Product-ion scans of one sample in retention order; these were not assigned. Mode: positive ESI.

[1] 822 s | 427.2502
abundant, 30-100% at m/z 178.942, 247.061, 261.000, 329.072, 409.355.
less abundant, 10-30% at m/z 194.955, 223.089, 263.029, 277.010, 343.191, 345.147, 347.177, 371.291.
low abundance, 0-10% at m/z 165.067, 180.994, 192.979, 279.038, 287.142, 289.142, 381.386, 391.356, 411.259.

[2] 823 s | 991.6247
abundant, 30-100% at m/z 513.322, 642.509, 789.537, 920.717, 963.746, 973.785.
less abundant, 10-30% at m/z 311.118, 424.233, 479.440, 660.511, 807.619, 902.700.
low abundance, 0-10% at m/z 283.134, 495.316, 497.455, 681.577, 844.631, 862.695, 902.064, 920.114, 946.694, 973.110.

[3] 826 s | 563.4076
abundant, 30-100% at m/z 495.337.
less abundant, 10-30% at m/z 427.337, 439.303, 545.480.
low abundance, 0-10% at m/z 341.232, 371.216, 465.419, 493.341, 507.260, 544.495.

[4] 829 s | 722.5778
abundant, 30-100% at m/z 704.633.
less abundant, 10-30% at m/z 654.432, 686.693, 703.699, 705.577.
low abundance, 0-10% at m/z 409.390, 581.405, 582.349, 598.493, 620.532, 653.480, 663.693, 664.627, 666.603, 676.759, 685.685, 687.671.

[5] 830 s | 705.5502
abundant, 30-100% at m/z 592.479, 606.466.
less abundant, 10-30% at m/z 231.142, 475.450, 574.534, 687.579.
low abundance, 0-10% at m/z 344.281, 493.456, 588.537, 677.567, 686.728.

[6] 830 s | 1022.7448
abundant, 30-100% at m/z 173.128, 201.123, 296.196, 314.207, 368.350, 396.348, 397.244, 465.367, 478.296, 496.313, 550.457, 578.453, 591.385, 609.395.
less abundant, 10-30% at m/z 183.113, 215.137, 447.357, 483.379, 510.329, 532.447, 627.401, 774.568.

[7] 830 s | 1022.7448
abundant, 30-100% at m/z 609.501, 627.512, 1004.852.
low abundance, 0-10% at m/z 496.197, 558.466, 645.591, 873.660, 891.753.

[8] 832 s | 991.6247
abundant, 30-100% at m/z 513.306, 789.519, 920.682, 963.766, 973.795.
less abundant, 10-30% at m/z 311.107, 424.226, 479.429, 642.533, 660.481, 807.530, 902.610.
low abundance, 0-10% at m/z 283.131, 495.452, 497.460, 582.385, 681.710, 844.770, 862.739, 946.862, 973.012, 974.790.

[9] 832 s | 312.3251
abundant, 30-100% at m/z 284.261, 294.140, 295.202.
less abundant, 10-30% at m/z 276.249, 277.125.
low abundance, 0-10% at m/z 123.976, 129.077, 133.015, 174.192, 199.133, 211.125, 223.236, 230.171, 237.927, 239.260, 244.012, 250.304, 255.213, 257.072, 271.220, 297.158, 300.114.

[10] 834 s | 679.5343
abundant, 30-100% at m/z 566.463, 661.616.
less abundant, 10-30% at m/z 231.128, 344.272, 449.413, 548.492, 580.504, 660.674.
low abundance, 0-10% at m/z 213.215, 467.437, 562.472, 567.175, 594.521, 605.601, 619.737, 623.480, 643.635, 651.624, 662.567.

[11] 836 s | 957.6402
abundant, 30-100% at m/z 479.316, 886.622, 929.694, 939.676.
less abundant, 10-30% at m/z 390.295, 642.453, 660.446, 755.550, 773.534, 868.695.
low abundance, 0-10% at m/z 249.152, 277.143, 461.300, 497.333, 568.367, 681.538, 689.543, 828.706, 844.586, 868.037, 912.727, 940.577.

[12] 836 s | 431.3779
abundant, 30-100% at m/z 395.421, 413.415.
less abundant, 10-30% at m/z 412.405.
low abundance, 0-10% at m/z 175.106, 176.110, 177.107, 230.226, 235.153, 255.191, 272.278, 273.265, 296.221, 314.373, 329.400, 333.395, 371.459, 393.462.

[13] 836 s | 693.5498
abundant, 30-100% at m/z 199.180, 421.378, 449.373.
less abundant, 10-30% at m/z 227.175, 245.186, 422.382, 450.376.
low abundance, 0-10% at m/z 132.102, 155.118, 200.164, 200.184, 246.189, 336.289, 354.299, 466.400, 467.383, 534.462, 676.589.

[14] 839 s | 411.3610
abundant, 30-100% at m/z 393.315.
less abundant, 10-30% at m/z 351.231.
low abundance, 0-10% at m/z 203.114, 215.087, 253.133, 257.212, 271.135, 275.107, 285.201, 287.213, 289.154, 313.230, 327.206, 341.189, 343.270, 352.252, 355.192, 369.320, 375.354, 383.121, 392.477, 394.309.

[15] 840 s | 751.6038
abundant, 30-100% at m/z 184.073, 245.185, 449.374, 474.378, 475.380, 512.354.
less abundant, 10-30% at m/z 101.054, 104.064, 133.135, 181.121, 199.182, 236.147, 312.144, 378.832, 421.379, 456.367, 466.398, 483.305, 500.392, 590.909, 622.050, 711.550.

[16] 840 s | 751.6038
abundant, 30-100% at m/z 693.548, 733.658.
less abundant, 10-30% at m/z 474.433, 706.609, 715.653, 732.798.
low abundance, 0-10% at m/z 245.168, 456.523, 457.443, 475.451, 512.343, 513.446, 562.575, 675.621, 683.477, 691.824, 694.388, 695.336, 697.733, 705.686, 719.846, 734.561.

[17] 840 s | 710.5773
abundant, 30-100% at m/z 692.660.
less abundant, 10-30% at m/z 516.561, 674.642, 692.017, 693.564.
low abundance, 0-10% at m/z 530.507, 534.699, 548.626, 652.651, 675.634.

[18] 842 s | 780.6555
abundant, 30-100% at m/z 693.589, 762.703.
less abundant, 10-30% at m/z 409.423.
low abundance, 0-10% at m/z 245.156, 351.279, 352.321, 410.419, 502.302, 521.581, 692.284, 720.745, 722.739, 734.598, 744.787, 763.689.

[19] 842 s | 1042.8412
abundant, 30-100% at m/z 1024.809, 1042.830.
less abundant, 10-30% at m/z 1025.681.
low abundance, 0-10% at m/z 529.379, 660.606, 762.893, 890.502, 897.746, 905.807, 911.034, 920.821, 943.763, 944.759, 966.817, 971.908, 973.527, 984.867, 999.080, 1006.957, 1008.040, 1010.844, 1013.460.

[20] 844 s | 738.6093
abundant, 30-100% at m/z 199.180, 245.186, 421.378, 449.373.
less abundant, 10-30% at m/z 132.102, 200.164, 227.175, 466.400, 467.383, 534.462.
low abundance, 0-10% at m/z 184.073, 314.206, 336.289, 399.297, 403.367, 427.290, 562.458, 580.469, 665.556.

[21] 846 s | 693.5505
abundant, 30-100% at m/z 580.545.
less abundant, 10-30% at m/z 245.155, 562.476.
low abundance, 0-10% at m/z 227.142, 358.279, 449.420, 467.394, 552.473, 579.841, 665.655, 675.582.

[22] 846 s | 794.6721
abundant, 30-100% at m/z 776.671.
less abundant, 10-30% at m/z 693.693, 748.745, 758.653.
low abundance, 0-10% at m/z 422.484, 692.620, 726.639, 730.669, 732.614, 734.681, 736.427, 741.648, 759.681, 762.566, 766.789, 777.672.

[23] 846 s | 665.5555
abundant, 30-100% at m/z 466.466, 534.514, 647.632.
less abundant, 10-30% at m/z 200.201, 401.388, 552.508, 609.469.
low abundance, 0-10% at m/z 245.167, 295.278, 313.297, 384.394, 449.466, 461.315, 463.398, 551.901, 580.581, 581.384, 597.466, 629.566, 633.579, 646.903, 648.645.

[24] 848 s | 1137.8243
abundant, 30-100% at m/z 1119.874.
less abundant, 10-30% at m/z 717.475, 718.442.
low abundance, 0-10% at m/z 716.738, 775.666, 899.881, 1068.795, 1083.816, 1101.933, 1106.493, 1120.811.

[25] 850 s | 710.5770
abundant, 30-100% at m/z 692.652.
less abundant, 10-30% at m/z 693.578.
low abundance, 0-10% at m/z 516.625, 674.752.

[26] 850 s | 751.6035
abundant, 30-100% at m/z 693.696, 733.633.
less abundant, 10-30% at m/z 692.843, 715.752, 732.685.
low abundance, 0-10% at m/z 245.216, 380.286, 381.393, 423.414, 485.455, 500.564, 514.454, 568.476, 589.701, 609.613, 649.712, 651.298, 683.684, 691.689, 706.670, 716.991, 734.616.

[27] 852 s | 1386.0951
abundant, 30-100% at m/z 693.657, 1386.089.
less abundant, 10-30% at m/z 580.503, 1368.142.
low abundance, 0-10% at m/z 344.245, 358.317, 449.481, 467.421, 595.262, 973.557, 996.668, 1003.758, 1173.714, 1183.990, 1215.154, 1246.408, 1301.283, 1315.670, 1318.018, 1323.970, 1327.125, 1369.071.

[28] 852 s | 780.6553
abundant, 30-100% at m/z 693.603, 762.690.
low abundance, 0-10% at m/z 245.102, 409.446, 410.368, 482.488, 500.432, 516.414, 521.509, 526.589, 580.609, 639.556, 654.605, 720.792, 721.932, 722.777, 735.690, 744.647, 748.688, 752.579, 763.711.

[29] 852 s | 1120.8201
abundant, 30-100% at m/z 1103.065.

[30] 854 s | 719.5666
abundant, 30-100% at m/z 606.458.
less abundant, 10-30% at m/z 245.119, 588.508, 701.584.
low abundance, 0-10% at m/z 227.113, 358.284, 475.430, 493.397, 578.576, 607.080, 691.626, 700.607.

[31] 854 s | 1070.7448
abundant, 30-100% at m/z 643.469, 661.486, 675.448, 1052.891.
less abundant, 10-30% at m/z 657.476.
low abundance, 0-10% at m/z 592.487, 625.442, 679.525, 691.732, 905.811, 957.832, 958.782, 1034.952, 1052.263, 1054.000.

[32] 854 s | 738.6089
abundant, 30-100% at m/z 199.180, 245.186, 421.378, 449.373.
less abundant, 10-30% at m/z 132.102, 200.164, 227.175, 380.316, 466.400, 467.384.
low abundance, 0-10% at m/z 184.073, 231.170, 336.289, 403.367, 427.290, 435.394, 463.389, 534.463, 562.457, 578.533, 719.634, 720.649.

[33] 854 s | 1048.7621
abundant, 30-100% at m/z 627.432, 1030.787.
less abundant, 10-30% at m/z 609.468.
low abundance, 0-10% at m/z 558.466, 591.482, 628.287, 899.768, 917.718, 1012.774, 1020.726, 1031.631.

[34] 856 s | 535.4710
abundant, 30-100% at m/z 467.292, 517.440, 535.471.
less abundant, 10-30% at m/z 237.151, 399.198, 411.235.
low abundance, 0-10% at m/z 123.083, 135.053, 219.174, 277.111, 285.218, 293.283, 299.295, 341.195, 343.170, 345.238, 409.256, 461.408, 465.282, 479.303, 499.470, 516.712.

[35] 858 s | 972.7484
abundant, 30-100% at m/z 954.857.
less abundant, 10-30% at m/z 936.831, 953.983, 955.786.

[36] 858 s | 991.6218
abundant, 30-100% at m/z 513.363, 642.504, 789.605, 807.534, 920.663, 963.770, 973.792.
less abundant, 10-30% at m/z 311.101, 424.221, 479.435, 660.527, 902.747, 972.834.
low abundance, 0-10% at m/z 283.131, 495.303, 497.451, 507.368, 512.723, 571.437, 752.661, 902.122, 946.840.

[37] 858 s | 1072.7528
abundant, 30-100% at m/z 644.480, 645.449, 661.433, 662.472, 663.460, 1054.802.
less abundant, 10-30% at m/z 643.450.
low abundance, 0-10% at m/z 592.477, 593.500, 626.534, 627.510, 658.565, 659.532, 675.371, 676.482, 677.465, 680.649, 907.733, 1036.735, 1040.611, 1044.898, 1053.864.

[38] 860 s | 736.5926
abundant, 30-100% at m/z 380.315, 690.471.
less abundant, 10-30% at m/z 381.318, 439.389.
low abundance, 0-10% at m/z 109.101, 116.070, 121.100, 164.092, 184.073, 206.166, 265.254, 398.326, 440.391, 474.377, 498.378, 634.409, 663.445, 689.468, 717.544, 718.535.

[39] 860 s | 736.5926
abundant, 30-100% at m/z 690.554, 717.623, 718.614.
less abundant, 10-30% at m/z 380.341, 689.573, 719.639.
low abundance, 0-10% at m/z 381.321, 439.510, 440.378, 474.510, 498.415, 574.628, 577.720, 668.480, 676.752, 677.742, 678.630, 680.544, 691.616, 700.677, 701.608, 704.506.

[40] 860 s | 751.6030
abundant, 30-100% at m/z 733.635.
less abundant, 10-30% at m/z 693.613, 715.516, 732.724.
low abundance, 0-10% at m/z 436.431, 437.381, 439.366, 514.569, 571.577, 649.549, 683.582, 691.692, 692.869, 695.617, 705.665, 706.680, 707.689, 716.532, 719.600, 723.697, 734.604.

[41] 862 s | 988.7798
abundant, 30-100% at m/z 698.698, 699.701.
less abundant, 10-30% at m/z 970.875.
low abundance, 0-10% at m/z 970.076.

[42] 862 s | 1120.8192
abundant, 30-100% at m/z 1102.952.

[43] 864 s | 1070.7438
abundant, 30-100% at m/z 479.384, 564.473, 1070.739.
less abundant, 10-30% at m/z 187.144, 296.197, 382.366, 592.466, 625.370, 643.381.
low abundance, 0-10% at m/z 201.122, 215.139, 279.171, 300.193, 365.216, 383.230, 410.362, 447.256, 497.394, 512.284, 530.294, 615.385, 676.857.

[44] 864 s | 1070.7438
abundant, 30-100% at m/z 643.453, 661.457, 1052.990.
low abundance, 0-10% at m/z 592.390, 625.569, 629.494, 647.460, 657.404, 675.438, 679.565, 887.842, 905.834, 1034.812, 1052.382.

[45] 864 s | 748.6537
abundant, 30-100% at m/z 435.413, 730.661.
low abundance, 0-10% at m/z 680.507, 690.674, 712.691, 713.566, 716.758, 729.616, 731.568.

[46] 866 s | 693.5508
abundant, 30-100% at m/z 580.452.
less abundant, 10-30% at m/z 245.136, 358.287, 562.502, 675.621.
low abundance, 0-10% at m/z 227.140, 231.240, 344.285, 449.386, 463.418, 467.365, 581.076, 665.554, 674.685.

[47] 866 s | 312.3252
abundant, 30-100% at m/z 294.226.
less abundant, 10-30% at m/z 102.114, 123.072, 256.220, 259.956, 293.208, 295.188.
low abundance, 0-10% at m/z 109.091, 116.095, 130.100, 148.101, 177.223, 181.152, 193.075, 200.094, 216.118, 224.151, 228.290, 255.270, 268.211, 277.314, 279.267.

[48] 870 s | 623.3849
abundant, 30-100% at m/z 455.198, 511.260.
less abundant, 10-30% at m/z 399.135, 567.322.

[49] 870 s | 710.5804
abundant, 30-100% at m/z 692.731.
less abundant, 10-30% at m/z 691.870.
low abundance, 0-10% at m/z 516.572, 674.716, 693.664.

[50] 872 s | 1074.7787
abundant, 30-100% at m/z 654.677.
less abundant, 10-30% at m/z 622.695, 750.712, 942.860, 1038.903, 1056.877.
low abundance, 0-10% at m/z 655.423, 718.715, 732.711, 768.714, 770.755, 786.747, 928.777, 984.913, 1042.831.

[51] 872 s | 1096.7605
abundant, 30-100% at m/z 643.422, 661.390, 1078.828.
less abundant, 10-30% at m/z 675.423.
low abundance, 0-10% at m/z 592.319, 625.497, 647.417, 657.630, 662.022, 679.431, 750.723, 882.582, 913.890, 932.047, 1028.722, 1038.751, 1060.763, 1064.707, 1068.790, 1078.187.

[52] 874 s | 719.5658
abundant, 30-100% at m/z 606.511, 701.617.
less abundant, 10-30% at m/z 245.164, 358.302, 588.483.
low abundance, 0-10% at m/z 227.141, 475.419, 493.423, 578.513, 605.259, 607.212, 651.513, 683.627, 691.538, 700.751, 702.537.

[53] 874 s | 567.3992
abundant, 30-100% at m/z 363.201, 427.295, 499.402, 511.324, 548.557, 549.476.
less abundant, 10-30% at m/z 295.109, 426.342, 498.475, 510.652.
low abundance, 0-10% at m/z 223.077, 307.127, 362.227, 425.346, 431.447, 443.350, 465.409, 481.381, 483.486, 497.383, 531.433, 550.515.

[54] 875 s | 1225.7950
abundant, 30-100% at m/z 826.518, 950.639, 1097.683, 1207.781.
less abundant, 10-30% at m/z 536.403, 837.605.
low abundance, 0-10% at m/z 427.175, 690.571, 713.450, 947.625, 1069.829, 1096.088, 1112.028, 1149.809, 1156.828, 1167.891, 1179.978, 1182.192, 1189.275, 1190.042, 1193.940, 1208.708.

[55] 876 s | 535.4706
abundant, 30-100% at m/z 299.231, 467.333, 517.517.
less abundant, 10-30% at m/z 237.183, 399.317, 411.380.
low abundance, 0-10% at m/z 135.150, 137.114, 149.098, 219.196, 277.248, 285.265, 341.187, 343.189, 345.305, 409.412, 461.413, 465.355, 479.461, 499.546, 516.610.

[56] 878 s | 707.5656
abundant, 30-100% at m/z 594.512.
less abundant, 10-30% at m/z 245.174, 576.572, 689.632.
low abundance, 0-10% at m/z 227.143, 358.269, 463.442, 481.399, 566.620, 595.281, 671.648, 679.692, 688.687.

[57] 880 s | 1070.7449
abundant, 30-100% at m/z 643.417, 661.463, 1052.832.
low abundance, 0-10% at m/z 592.434, 625.468, 647.438, 887.774, 895.832, 905.789.

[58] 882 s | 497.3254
abundant, 30-100% at m/z 441.297.
less abundant, 10-30% at m/z 293.113, 479.369.
low abundance, 0-10% at m/z 265.043, 373.197, 409.371, 423.365, 427.311, 429.311, 442.148, 461.405, 465.439.

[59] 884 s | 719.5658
abundant, 30-100% at m/z 606.579, 701.628.
less abundant, 10-30% at m/z 245.154, 358.300, 475.415, 588.528, 605.936.
low abundance, 0-10% at m/z 199.185, 227.171, 409.400, 447.413, 493.485, 578.610, 607.272, 620.609, 682.710, 683.677, 691.779, 700.695, 702.600.

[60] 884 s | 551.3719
abundant, 30-100% at m/z 425.322, 483.394, 495.349, 533.469.
less abundant, 10-30% at m/z 347.171, 427.217, 532.572.
low abundance, 0-10% at m/z 221.022, 279.128, 291.226, 349.266, 359.271, 395.249, 411.409, 415.395, 463.401, 465.344, 481.505, 482.495, 505.576, 515.555, 534.281.

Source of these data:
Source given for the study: soil microbial community
MS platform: LTQ Orbitrap Velos Pro
Preparation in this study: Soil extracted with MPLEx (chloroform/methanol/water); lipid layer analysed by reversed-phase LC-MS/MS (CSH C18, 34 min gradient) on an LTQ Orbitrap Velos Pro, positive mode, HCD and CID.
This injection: time: 180 min after wet-up; material: arid grassland soil; method: LC-MS/MS positive mode, reversed-phase lipidomics; treatment: rewetting with water to 19% gravimetric water
Data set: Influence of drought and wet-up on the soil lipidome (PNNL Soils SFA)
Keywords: soil lipidomics, drought, wet-up
